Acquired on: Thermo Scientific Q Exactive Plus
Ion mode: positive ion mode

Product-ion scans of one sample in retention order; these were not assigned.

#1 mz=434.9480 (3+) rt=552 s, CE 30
++++ [50-100%]: [133.0858]
+++ [20-50%]: [221.1384 199.1251 177.1120]
++ [5-20%]: [423.5985 243.1513 229.6517 155.0992 124.0805 102.0674]

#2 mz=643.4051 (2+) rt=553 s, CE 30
++++ [50-100%]: [133.0858 89.0597]
+++ [20-50%]: [643.4069 634.8923 177.1120]
++ [5-20%]: [635.3943 251.6642 229.6514 221.1385 102.0674]

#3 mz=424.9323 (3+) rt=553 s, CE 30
++++ [50-100%]: [133.0857 89.0597]
+++ [20-50%]: [177.1119 103.0388]
++ [5-20%]: [407.9137 407.5767 221.1390 199.1246 131.0701 102.0676]

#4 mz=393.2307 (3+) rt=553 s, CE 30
++++ [50-100%]: [133.0857 89.0597]
+++ [20-50%]: [177.1117 103.0388 87.0441]
++ [5-20%]: [221.1377 150.0267 146.0936 124.0802 102.0673]

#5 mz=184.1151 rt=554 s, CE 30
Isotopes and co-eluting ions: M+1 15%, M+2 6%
++++ [50-100%]: [161.0992 95.0158 81.0701 79.0212]
+++ [20-50%]: [93.0365 77.0057 61.0110]
++ [5-20%]: [184.1152 118.0317 102.0367]

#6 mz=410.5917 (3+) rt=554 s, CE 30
++++ [50-100%]: [133.0859 103.0389 89.0597]
+++ [20-50%]: [177.1122 87.0441]
++ [5-20%]: [236.6412 221.1385 131.0702 124.0807 102.0675]

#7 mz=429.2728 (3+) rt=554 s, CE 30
++++ [50-100%]: [133.0858 89.0597]
+++ [20-50%]: [221.1384 199.1252 177.1120]
++ [5-20%]: [243.1517 155.0990 146.0939 124.0805 102.0675]

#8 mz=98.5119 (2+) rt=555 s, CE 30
++++ [50-100%]: [81.0700 67.9992]
+++ [20-50%]: [113.9637 79.0545 72.9376]
++ [5-20%]: [87.0042 71.0496 70.0655 57.9353 55.0549]

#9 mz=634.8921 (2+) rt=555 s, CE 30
++++ [50-100%]: [133.0858 89.0597]
+++ [20-50%]: [221.1384 177.1120]
++ [5-20%]: [251.6645 243.1512 229.6518 199.1250 103.0388 102.0674]

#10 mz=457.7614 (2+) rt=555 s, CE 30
++++ [50-100%]: [89.0596 73.0288]
+++ [20-50%]: [133.0857 103.0388 87.0440]
++ [5-20%]: [221.1383 177.1119 117.0545 103.0753 80.0547]

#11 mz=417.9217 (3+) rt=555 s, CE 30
++++ [50-100%]: [133.0857 89.0597]
+++ [20-50%]: [177.1120 102.0674]
++ [5-20%]: [221.1385 199.1248 155.0989 146.0938 124.0805 87.0441]

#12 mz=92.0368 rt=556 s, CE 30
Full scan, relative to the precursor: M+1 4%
++++ [50-100%]: [67.9939]
+++ [20-50%]: [52.0188]
++ [5-20%]: [89.0020 78.0098]
